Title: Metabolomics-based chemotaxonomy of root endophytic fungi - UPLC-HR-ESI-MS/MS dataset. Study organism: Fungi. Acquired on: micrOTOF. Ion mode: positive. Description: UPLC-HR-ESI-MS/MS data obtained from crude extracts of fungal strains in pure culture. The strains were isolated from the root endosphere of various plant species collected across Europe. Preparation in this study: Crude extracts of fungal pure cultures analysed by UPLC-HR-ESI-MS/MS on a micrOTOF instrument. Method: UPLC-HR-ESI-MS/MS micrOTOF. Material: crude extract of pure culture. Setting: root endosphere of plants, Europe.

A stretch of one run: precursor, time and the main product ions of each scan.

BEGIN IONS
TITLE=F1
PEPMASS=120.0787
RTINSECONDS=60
97.2142 999
97.2205 928
END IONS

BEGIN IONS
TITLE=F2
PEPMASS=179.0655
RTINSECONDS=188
95.0845 783
95.0907 594
98.9502 999
98.9565 972
102.1341 648
102.1405 648
103.0604 756
103.0668 567
105.0622 675
106.0605 675
106.0671 783
123.0348 540
123.0418 594
128.0584 540
149.0959 702
149.1037 729
151.0799 783
151.0877 837
END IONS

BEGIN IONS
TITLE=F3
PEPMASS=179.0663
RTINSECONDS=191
97.9671 593
97.9734 624
105.0687 687
105.0752 687
107.0439 656
107.0504 593
108.0581 843
108.0647 687
123.0418 749
123.0489 624
129.0521 562
129.0593 843
129.0665 531
133.0579 687
133.0652 999
133.0726 656
143.0403 624
143.0479 624
END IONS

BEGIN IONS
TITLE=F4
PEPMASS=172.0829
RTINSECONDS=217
103.0346 588
103.0539 999
104.0621 999
114.0949 735
117.0374 940
119.0591 353
129.0737 411
143.0858 735
END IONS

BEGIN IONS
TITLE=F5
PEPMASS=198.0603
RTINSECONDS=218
98.0300 552
98.0363 526
105.0687 631
107.0833 683
116.0433 762
122.0716 605
125.0790 999
141.0496 447
147.0403 579
183.0058 500
END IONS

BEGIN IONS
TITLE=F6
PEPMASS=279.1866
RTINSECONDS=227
107.0767 437
107.0833 562
107.0899 411
109.0971 311
109.1037 336
148.1204 269
149.0184 336
149.0261 311
161.1318 302
163.0805 344
171.0341 562
171.0424 613
171.0507 369
175.0861 277
189.0343 395
189.0430 915
189.0517 999
189.0605 529
END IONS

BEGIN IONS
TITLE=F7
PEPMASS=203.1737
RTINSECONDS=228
95.0907 565
97.9734 695
101.9416 521
101.9480 608
105.0622 760
105.0687 999
105.0752 760
107.0833 652
109.0971 803
109.1037 586
119.0730 586
119.0799 847
119.0869 521
125.0790 565
142.0773 521
143.0782 608
143.0858 521
172.0572 717
END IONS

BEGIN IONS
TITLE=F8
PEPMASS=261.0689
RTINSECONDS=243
100.0651 408
102.1276 408
105.0036 394
107.1030 422
118.9344 703
118.9414 999
118.9483 957
118.9552 436
125.9827 394
134.1002 450
135.9451 450
157.9711 394
159.9569 492
159.9649 408
160.0292 394
203.0280 422
219.0131 464
219.0225 520
END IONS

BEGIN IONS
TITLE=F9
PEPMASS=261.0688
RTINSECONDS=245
97.9671 782
97.9734 717
109.0971 803
109.1037 608
114.9785 608
123.0841 695
123.1123 652
127.1258 565
131.0001 543
155.9823 608
155.9902 782
175.0273 630
190.0485 999
190.0573 999
190.0660 652
216.0345 739
216.0439 652
247.0475 608
END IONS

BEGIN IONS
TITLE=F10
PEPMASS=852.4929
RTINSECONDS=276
224.0513 425
411.1852 259
411.6748 962
411.7263 222
411.7521 999
524.0029 222
568.1456 213
579.2805 259
617.2089 250
649.8317 629
649.8641 555
649.9612 333
789.2250 185
END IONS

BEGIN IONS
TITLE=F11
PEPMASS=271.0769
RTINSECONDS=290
95.0845 376
95.0907 335
115.0330 317
115.0398 376
119.0730 582
119.0799 999
119.0869 840
119.0938 511
131.0728 400
131.0800 640
131.0873 676
131.0946 447
145.0907 376
145.0984 458
158.0988 317
158.1068 423
168.0900 323
168.0982 323
END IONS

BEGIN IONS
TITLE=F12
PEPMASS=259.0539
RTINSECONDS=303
95.0845 226
97.0577 560
97.0640 768
97.0703 506
97.0765 181
105.0622 258
114.9785 181
123.0841 366
129.0737 181
131.0873 262
185.0562 999
187.0660 244
191.0655 230
200.0347 249
213.0485 628
216.0532 185
241.0354 430
244.0322 371
END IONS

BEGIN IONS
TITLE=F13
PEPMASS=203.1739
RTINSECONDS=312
95.0783 406
95.0845 647
95.0907 568
95.0969 386
95.1031 191
103.0539 265
105.0687 887
107.0833 253
109.1103 207
117.0649 220
119.0869 999
121.0982 174
131.0800 249
133.0945 265
147.1173 402
159.1066 166
161.1237 261
END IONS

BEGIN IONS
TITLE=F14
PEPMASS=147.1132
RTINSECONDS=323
99.1208 588
99.1271 705
99.1334 411
119.0799 764
119.0869 999
119.0938 588
END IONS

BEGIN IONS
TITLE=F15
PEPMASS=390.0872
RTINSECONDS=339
149.0184 352
217.0906 532
297.0662 999
298.0522 336
318.0580 295
330.0734 368
332.0841 483
362.0828 918
END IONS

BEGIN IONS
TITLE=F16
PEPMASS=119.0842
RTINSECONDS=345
110.9690 999
END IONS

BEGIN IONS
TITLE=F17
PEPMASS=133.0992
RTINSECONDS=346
125.0932 999
125.1074 999
END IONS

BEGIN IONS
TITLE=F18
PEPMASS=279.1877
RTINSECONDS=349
95.0845 286
95.0907 293
105.0687 611
107.0833 445
109.0971 922
115.0534 490
118.9344 299
119.0799 617
133.1019 999
144.0522 255
147.1173 700
161.1237 458
168.0735 337
171.0424 522
175.1449 465
189.0430 827
203.1727 363
END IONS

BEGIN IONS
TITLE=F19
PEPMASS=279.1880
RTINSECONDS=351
95.0783 298
95.0845 250
97.0640 234
102.9443 234
105.0752 258
119.0869 999
133.1019 620
144.0522 234
147.1173 532
148.0354 346
160.1176 218
161.0592 298
174.1294 346
177.9803 234
181.0777 242
189.0430 411
190.0485 282
231.0156 242
END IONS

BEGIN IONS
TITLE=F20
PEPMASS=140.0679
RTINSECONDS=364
97.9797 999
97.9859 999
97.9922 500
END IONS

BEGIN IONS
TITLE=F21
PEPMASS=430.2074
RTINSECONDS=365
105.0687 246
107.0898 294
112.0756 193
140.0708 449
141.0496 179
145.0984 328
169.1043 188
180.0537 999
180.1218 188
187.1442 579
188.1446 444
192.1027 285
204.1425 208
233.1441 232
312.8580 174
393.2777 174
411.6747 463
411.7520 367
END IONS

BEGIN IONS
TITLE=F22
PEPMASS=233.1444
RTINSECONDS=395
107.0438 563
113.9932 351
117.0649 712
119.0799 542
121.0562 999
129.0592 819
130.0713 765
131.0800 691
132.0635 425
143.0782 563
144.0522 765
145.0984 446
156.0854 510
158.0669 414
170.1216 383
171.0340 553
171.0756 468
172.0822 489
END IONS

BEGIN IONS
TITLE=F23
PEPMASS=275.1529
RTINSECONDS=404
99.0133 679
107.0767 565
107.0833 905
107.0898 754
109.1236 641
124.0795 811
124.0866 923
132.0781 698
132.0854 999
132.0927 659
133.0945 923
133.1019 829
144.0827 641
149.0106 811
149.0184 773
221.1140 867
221.1235 811
233.0665 584
END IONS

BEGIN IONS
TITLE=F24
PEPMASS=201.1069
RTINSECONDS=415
95.0845 259
102.0314 231
102.1276 490
105.0622 351
106.0736 305
115.9817 194
119.0799 999
120.0800 296
121.0982 250
129.1098 194
131.0873 259
133.1019 870
171.1088 213
174.0204 296
185.0735 278
END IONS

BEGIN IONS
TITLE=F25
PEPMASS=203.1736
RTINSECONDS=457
105.0622 370
105.0882 251
107.0833 251
113.9728 172
116.0570 218
118.0909 212
119.0799 655
120.0869 318
126.9611 238
130.0713 212
132.0927 179
133.0945 999
141.0496 298
145.0984 179
167.0787 179
END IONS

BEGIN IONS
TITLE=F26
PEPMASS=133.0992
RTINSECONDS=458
125.1074 999
END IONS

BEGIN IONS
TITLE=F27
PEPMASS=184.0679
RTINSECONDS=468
102.1276 999
125.1074 68
126.9611 305
128.9583 262
152.0651 254
END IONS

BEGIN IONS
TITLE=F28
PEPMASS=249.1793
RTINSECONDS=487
102.1212 522
106.0605 537
119.0730 492
124.0512 373
134.0708 403
137.0581 418
149.0881 447
161.9066 447
165.0491 492
172.9413 388
176.9481 358
189.0517 999
199.0299 418
END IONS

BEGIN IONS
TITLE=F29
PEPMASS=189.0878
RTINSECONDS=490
99.1144 136
99.1208 579
99.1271 999
99.1334 801
104.0556 271
104.0621 308
104.0686 173
146.0178 136
146.0255 321
146.0332 308
146.0408 148
END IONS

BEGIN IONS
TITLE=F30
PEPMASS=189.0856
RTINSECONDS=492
111.0761 930
118.9829 758
120.9654 999
125.1500 413
130.9565 827
132.0854 861
155.9426 413
END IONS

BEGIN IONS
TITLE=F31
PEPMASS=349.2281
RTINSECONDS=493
95.0721 296
95.0783 591
95.0845 735
95.0907 655
95.0969 408
95.1031 268
109.0241 999
109.1037 196
119.0799 188
121.0982 731
123.1122 703
131.0873 248
133.0945 451
145.0907 428
159.1066 392
161.1156 296
171.0756 264
189.0779 356
END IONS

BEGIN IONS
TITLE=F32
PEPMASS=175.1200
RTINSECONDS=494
106.0670 966
114.9581 999
126.9611 300
134.1002 799
END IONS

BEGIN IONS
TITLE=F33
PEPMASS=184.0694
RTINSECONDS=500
102.1276 999
111.0895 327
116.9962 121
END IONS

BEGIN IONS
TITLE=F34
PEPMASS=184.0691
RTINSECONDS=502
102.1148 999
118.9690 960
123.0066 500
END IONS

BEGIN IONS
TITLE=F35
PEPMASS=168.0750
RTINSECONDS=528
127.0398 486
127.0470 999
127.0542 918
127.0613 405
END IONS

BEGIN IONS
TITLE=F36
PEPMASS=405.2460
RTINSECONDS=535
97.0577 538
97.0640 569
102.1276 538
105.0622 630
105.0687 692
111.0426 692
111.0493 584
145.0907 615
181.0435 523
211.1431 692
211.1524 722
259.1304 569
259.1406 615
263.1637 569
305.1660 799
305.1772 999
305.1882 538
405.2441 768
END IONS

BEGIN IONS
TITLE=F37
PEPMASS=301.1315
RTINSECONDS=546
103.0217 287
105.0622 617
107.0898 999
109.1103 393
121.1051 468
122.0645 330
131.0800 648
133.1018 340
135.1170 489
149.0183 287
150.0279 691
151.0252 287
158.9864 500
173.1251 287
177.1171 638
189.1565 361
241.0353 298
271.1565 330
END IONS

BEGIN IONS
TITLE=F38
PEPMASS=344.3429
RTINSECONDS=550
102.0891 440
103.0410 186
105.0687 164
107.0833 181
115.0466 192
120.0939 999
121.1051 463
180.9410 209
183.1690 192
211.0970 186
217.1841 186
219.2011 198
300.3151 260
325.0618 186
END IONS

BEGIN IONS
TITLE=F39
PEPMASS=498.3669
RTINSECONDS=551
97.0640 238
107.0833 388
136.0413 254
168.0488 238
172.0905 246
181.0008 317
181.9762 254
236.1403 793
241.0353 999
254.0743 278
272.9583 309
328.7823 246
411.6747 793
411.7520 444
413.2999 246
459.2755 301
END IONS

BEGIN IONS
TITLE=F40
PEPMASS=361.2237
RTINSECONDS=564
96.0904 422
107.0833 433
108.0845 544
108.0911 466
135.0653 377
135.0727 444
149.1269 344
155.0872 466
168.1147 389
168.1229 355
177.1594 366
200.1335 455
281.1932 577
281.2038 877
281.2145 999
281.2251 566
282.2165 355
303.1613 344
END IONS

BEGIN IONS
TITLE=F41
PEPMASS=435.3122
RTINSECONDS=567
107.0833 312
107.0898 273
109.0639 203
142.0772 226
142.8959 273
142.9035 375
142.9111 219
186.0857 250
186.0944 242
188.9993 219
208.1454 226
208.1546 226
217.1654 226
222.1729 211
236.8533 242
244.0818 265
411.6747 999
411.7520 531
END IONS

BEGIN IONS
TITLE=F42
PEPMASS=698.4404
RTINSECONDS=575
197.1261 181
198.1439 245
200.1604 177
210.0280 158
210.1476 999
211.1431 151
226.1284 264
228.1575 818
229.1563 158
244.1512 547
245.1446 200
342.2292 328
411.6747 347
411.7520 211
471.2756 264
647.9711 162
649.8639 226
684.4238 143
END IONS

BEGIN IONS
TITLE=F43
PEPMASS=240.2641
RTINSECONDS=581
99.0386 794
99.0449 819
100.1286 897
111.0292 819
111.0359 897
115.9817 819
123.0770 743
127.0327 897
133.9678 845
151.1111 948
161.0672 768
161.0753 743
161.0833 871
161.0914 717
172.0988 999
185.0907 717
185.0994 819
221.1045 743
END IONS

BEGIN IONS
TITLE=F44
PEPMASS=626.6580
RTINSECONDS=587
157.1104 171
168.1147 213
182.1047 273
186.1463 398
196.1198 786
197.1350 180
200.1155 522
210.1476 208
214.1344 999
228.1575 310
286.1563 250
300.1720 227
328.1953 180
375.2889 217
411.6747 518
411.7520 370
413.2612 328
513.3143 282
END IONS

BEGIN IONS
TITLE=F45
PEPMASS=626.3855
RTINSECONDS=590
168.0982 628
186.1550 274
196.1287 999
210.1384 634
211.1524 211
214.1530 245
228.1575 280
266.1082 303
286.1563 291
300.1610 354
317.1638 217
375.3012 411
400.2226 223
411.6747 502
411.7520 434
413.2612 251
514.3076 211
525.7197 234
END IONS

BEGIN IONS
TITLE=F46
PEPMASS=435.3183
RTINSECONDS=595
165.9314 211
165.9396 265
171.1171 289
173.1251 250
175.0188 304
175.0272 312
201.1590 265
222.0215 226
222.0310 281
241.1142 343
241.1241 242
249.2585 219
271.1356 258
292.1499 219
292.1608 226
411.6747 999
411.7262 343
411.7520 656
END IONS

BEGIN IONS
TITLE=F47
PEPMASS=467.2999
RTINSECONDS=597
125.1145 307
133.0799 269
133.0872 269
136.1080 317
136.1154 259
167.1362 259
172.1155 259
188.1011 327
188.1098 307
217.1841 317
229.0986 336
229.1082 298
244.1512 298
249.1682 259
326.9424 288
326.9539 269
411.6747 999
411.7520 538
END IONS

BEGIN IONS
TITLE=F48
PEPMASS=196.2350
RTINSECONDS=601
98.9564 397
98.9628 470
98.9691 279
103.0603 455
104.0556 485
107.0438 999
108.0845 543
110.1010 279
115.0534 470
128.0080 367
155.8791 235
166.0787 264
END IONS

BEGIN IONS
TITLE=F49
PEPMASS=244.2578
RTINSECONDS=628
95.0473 558
95.0535 881
95.0597 588
97.9231 382
97.9294 881
97.9356 852
102.1212 500
102.1276 970
102.1340 852
103.1248 705
103.1313 705
114.9512 558
114.9581 999
114.9649 705
120.0452 617
120.0521 940
120.0591 617
END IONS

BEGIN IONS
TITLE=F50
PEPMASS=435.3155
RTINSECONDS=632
133.0799 211
135.0801 258
144.0827 281
159.1066 226
165.0898 258
170.0968 164
181.0094 281
195.1072 219
197.1261 320
203.1456 195
251.1772 211
262.1653 226
277.2243 164
326.1964 187
337.0093 281
411.6747 999
411.7520 843
435.3152 234
END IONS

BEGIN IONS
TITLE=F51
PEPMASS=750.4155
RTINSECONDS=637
100.1032 231
100.1096 321
100.1159 219
102.1276 278
134.0928 803
210.1476 999
228.1575 321
229.1659 149
244.1314 650
253.1943 196
262.1345 310
263.1431 219
362.1915 188
377.2847 161
411.6747 392
411.7520 204
442.7406 137
649.8315 188
END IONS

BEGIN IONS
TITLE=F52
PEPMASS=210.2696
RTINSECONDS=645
101.0522 390
101.0586 707
101.0650 560
101.8582 341
101.8646 487
107.0635 634
107.0701 999
107.0767 658
118.0219 536
118.0288 828
118.0357 585
131.0800 487
131.0873 463
133.0725 341
133.0799 292
191.1005 707
191.1093 950
191.1181 585
END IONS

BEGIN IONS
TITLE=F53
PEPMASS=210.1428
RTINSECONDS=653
97.0828 483
107.0898 935
121.0562 806
149.0571 935
149.9657 999
201.1320 741
END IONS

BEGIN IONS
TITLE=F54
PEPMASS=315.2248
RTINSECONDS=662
95.0783 300
95.0845 221
102.1019 283
102.1276 999
107.0833 769
117.0786 513
117.9529 248
119.0868 274
121.0982 681
135.1096 274
136.9614 248
156.1250 256
161.0753 212
165.9478 389
177.0833 212
190.0572 221
252.2554 256
END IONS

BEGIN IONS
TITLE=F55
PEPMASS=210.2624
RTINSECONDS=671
125.0719 999
143.0858 780
150.0201 937
180.0963 687
END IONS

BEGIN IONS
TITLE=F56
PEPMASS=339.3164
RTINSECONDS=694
95.0783 706
95.0845 959
95.0907 632
95.0969 235
97.0577 287
97.0640 522
97.0702 454
97.0890 230
97.0953 545
97.1015 603
97.1078 344
107.0833 838
109.0971 695
121.0982 999
135.1170 597
158.9784 327
176.9481 264
192.9575 293
END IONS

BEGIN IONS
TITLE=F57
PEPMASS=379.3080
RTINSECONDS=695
95.0783 597
95.0845 641
97.0953 432
97.1015 537
108.0845 537
121.0982 507
158.9784 492
190.9776 477
192.1819 462
192.1907 477
213.9857 701
213.9950 820
214.0043 999
214.0136 835
215.9971 477
216.0065 581
377.3710 522
377.3834 492
END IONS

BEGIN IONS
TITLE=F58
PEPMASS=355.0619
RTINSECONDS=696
95.0783 531
95.0845 525
97.0640 519
97.0702 443
109.0904 455
109.0971 582
111.0761 398
111.0828 443
121.0912 538
121.0982 911
121.1051 771
125.1216 354
135.1096 784
135.1170 999
135.1244 639
149.1191 487
149.1269 619
149.1347 449
END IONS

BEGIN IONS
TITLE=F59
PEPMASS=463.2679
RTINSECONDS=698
111.0426 273
118.0702 265
133.0872 281
149.1269 640
149.1347 866
149.1424 585
204.1697 273
232.1173 398
232.1269 453
287.6839 289
287.6947 297
355.2032 624
355.2151 835
355.2271 539
411.6747 999
411.7520 624
425.2637 336
463.2720 624
END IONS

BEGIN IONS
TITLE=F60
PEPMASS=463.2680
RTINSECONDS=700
131.0437 275
149.0881 284
149.1269 339
161.0592 422
161.0672 394
177.1509 247
190.7758 275
315.2101 257
344.9368 302
355.2032 614
355.2151 834
355.2271 706
355.2391 550
355.2511 339
411.6747 999
411.7262 403
411.7520 770
463.2720 541
END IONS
